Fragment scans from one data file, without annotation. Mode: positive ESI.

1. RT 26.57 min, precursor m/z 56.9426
55.9346:100 56.0505:11 56.9430:24 56.9651:28 57.0532:4

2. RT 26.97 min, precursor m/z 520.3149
45.0341:7 71.0491:2 73.0652:4 86.0960:1 87.0437:3 89.0589:4 114.0593:3 115.0562:100 116.0588:4 117.0905:3 131.0688:1 158.0852:5 159.0819:96 160.0837:2 177.1102:1 202.1119:3 203.1081:63 204.1116:2 221.1319:1 227.0603:1 247.1353:8 291.1634:4 328.1534:1 340.0721:1 344.6760:1 474.2652:1 520.3192:3

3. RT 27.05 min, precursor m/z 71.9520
40.0247:1 42.0339:36 42.0845:2 42.2810:1 43.0538:5 44.0135:6 44.0500:26 53.0385:11 55.0546:49 55.9355:16 55.9575:20 56.0496:10 57.0575:88 57.2495:2 57.3075:2 70.0635:3 71.9516:100

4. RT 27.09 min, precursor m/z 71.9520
42.0343:24 43.0545:11 43.9519:3 44.0499:15 53.0391:7 55.0549:17 55.7598:2 55.9343:35 55.9565:5 56.0504:22 56.4552:3 56.9635:3 57.0581:99 57.0868:1 57.1155:2 71.9524:100

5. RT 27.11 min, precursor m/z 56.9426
55.9349:100 56.0500:13 56.9416:22 56.9655:15 57.0545:1

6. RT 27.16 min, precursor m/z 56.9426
42.0335:7 56.9425:100

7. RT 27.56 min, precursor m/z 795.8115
175.1189:7 388.2279:1 445.2505:4 514.0811:1 522.1026:1 556.2839:1 574.2849:1 645.3260:1 672.7555:1 684.7683:1 693.7755:2 694.7592:1 698.7009:1 702.2568:1 702.7756:5 703.2757:1 703.7874:1 734.1628:1 738.7023:1 747.2900:2 750.7933:1 758.4139:1 762.7885:1 766.3475:1 768.7917:2 771.7972:1 777.7950:5 778.2995:2 778.7939:1 780.3057:2 780.7928:1 786.2980:4 786.8017:24 787.3079:15 787.8179:5 795.8101:100

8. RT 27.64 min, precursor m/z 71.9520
41.0255:11 42.0345:57 42.0598:1 42.1860:2 44.0134:19 44.0488:6 53.0361:2 54.9375:10 55.0544:95 55.0821:1 55.2682:3 55.2829:2 55.9348:15 55.9577:42 56.0494:35 56.4290:1 57.0571:100 71.9526:93

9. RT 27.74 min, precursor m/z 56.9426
55.9348:100 56.0497:16 56.9429:28 56.9653:15 57.0530:1

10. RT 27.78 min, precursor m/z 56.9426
41.0387:4 56.9426:100

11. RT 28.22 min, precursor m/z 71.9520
40.1907:1 40.2369:4 40.2616:2 42.0335:33 44.0503:27 53.0390:6 53.3184:3 55.0544:45 55.2854:1 55.9348:17 55.9573:21 56.0509:4 57.0575:29 71.9523:100

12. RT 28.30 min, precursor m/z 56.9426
42.0344:9 56.9423:100

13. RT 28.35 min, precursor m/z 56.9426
42.0333:8 56.9425:100

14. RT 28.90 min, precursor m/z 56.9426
42.0349:4 42.0475:5 56.9421:100

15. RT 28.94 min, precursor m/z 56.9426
42.0328:4 56.9424:100

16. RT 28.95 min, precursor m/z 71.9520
42.0334:11 42.0419:14 43.0185:5 43.9524:5 44.0496:17 44.0710:1 55.0541:65 55.9344:41 55.9568:42 55.9822:2 56.0492:41 56.4082:3 57.0571:82 57.0864:1 57.5425:4 71.9521:100

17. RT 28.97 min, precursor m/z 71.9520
41.0383:9 42.0347:33 42.0614:1 44.0238:3 44.0499:15 55.0546:9 55.4017:1 55.9344:17 55.9577:8 56.0501:33 56.0794:1 57.0578:49 71.9519:100

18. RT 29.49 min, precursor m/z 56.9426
42.0339:10 55.0382:3 56.9421:100

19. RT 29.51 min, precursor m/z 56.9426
55.9346:100 56.0497:12 56.9420:34 56.9653:18 56.9973:1 57.0443:2

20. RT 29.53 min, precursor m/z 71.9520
42.0346:45 42.1556:3 43.0544:17 44.0494:41 55.0544:56 55.2881:1 55.9332:17 55.9564:34 56.0495:33 56.3037:1 57.0581:69 57.2105:5 71.9514:100

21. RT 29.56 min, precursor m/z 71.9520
40.2308:2 40.3254:1 42.0346:26 42.0597:1 44.0147:6 44.0496:9 55.0544:51 55.9350:23 55.9569:28 56.0493:11 57.0572:18 59.8471:2 70.0661:3 71.9520:100

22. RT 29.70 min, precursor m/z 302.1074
55.0191:1 56.0211:1 148.0403:1 157.0984:1 162.0544:7 200.0698:1 200.1060:3 210.0941:2 213.0992:2 214.1033:2 225.0714:2 226.0729:3 227.0765:12 228.0656:4 228.1022:9 230.0994:3 241.0943:8 242.0999:21 255.1134:1 256.0973:100 257.0973:2 284.1096:6

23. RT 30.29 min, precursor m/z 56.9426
42.0105:12 56.9423:100

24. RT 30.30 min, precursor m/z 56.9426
41.0261:2 42.0331:4 56.9423:100

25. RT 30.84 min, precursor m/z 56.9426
41.0267:9 41.0386:2 42.0338:4 56.9423:100

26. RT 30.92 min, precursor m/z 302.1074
67.0542:2 92.0496:1 120.0448:2 121.0290:1 123.0440:2 134.0597:2 136.0754:4 160.0739:1 162.0547:9 167.0854:1 172.0743:1 182.0953:2 184.1108:1 186.0905:4 188.0706:2 197.0816:2 198.0903:1 200.0695:2 200.1072:8 210.0932:3 211.0855:1 212.1038:1 213.0910:1 214.0872:12 224.0708:2 227.0783:1 228.1027:21 238.0854:2 241.0944:6 242.0979:10 255.1125:3 256.0989:100 257.1035:3 266.0797:1 274.1074:4 284.0992:6

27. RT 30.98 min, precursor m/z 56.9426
42.0336:6 56.9426:100

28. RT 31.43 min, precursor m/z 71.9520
42.0335:17 43.0329:1 44.0131:4 44.0500:21 53.0378:9 55.0548:20 55.2854:1 55.9346:12 55.9567:11 56.0497:19 57.0341:2 57.0578:62 71.9518:100

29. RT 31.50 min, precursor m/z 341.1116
44.0219:4 85.0296:3 118.0661:5 139.0742:3 158.0421:6 158.9529:2 161.0578:3 169.0838:6 181.0068:4 184.0121:3 195.0073:3 197.1297:3 201.9998:5 210.0533:3 221.0730:4 224.0511:2 227.0217:6 231.9976:2 236.0869:3 240.0854:3 244.0072:4 251.8374:6 254.0332:3 261.1042:2 262.0743:7 263.0747:3 268.0780:10 279.1105:48 280.0795:3 284.0697:3 296.0804:2 297.1177:5 307.0930:3 323.0982:100 324.0804:26 341.1098:28

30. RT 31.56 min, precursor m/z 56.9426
55.9346:100 56.0497:13 56.9420:23 56.9647:10

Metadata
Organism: Homo sapiens
MS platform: 6545 Q-TOF LC/MS
Dose: 40 uL injection
Title: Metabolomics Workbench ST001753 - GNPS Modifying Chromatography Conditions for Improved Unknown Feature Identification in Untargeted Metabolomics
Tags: GNPS
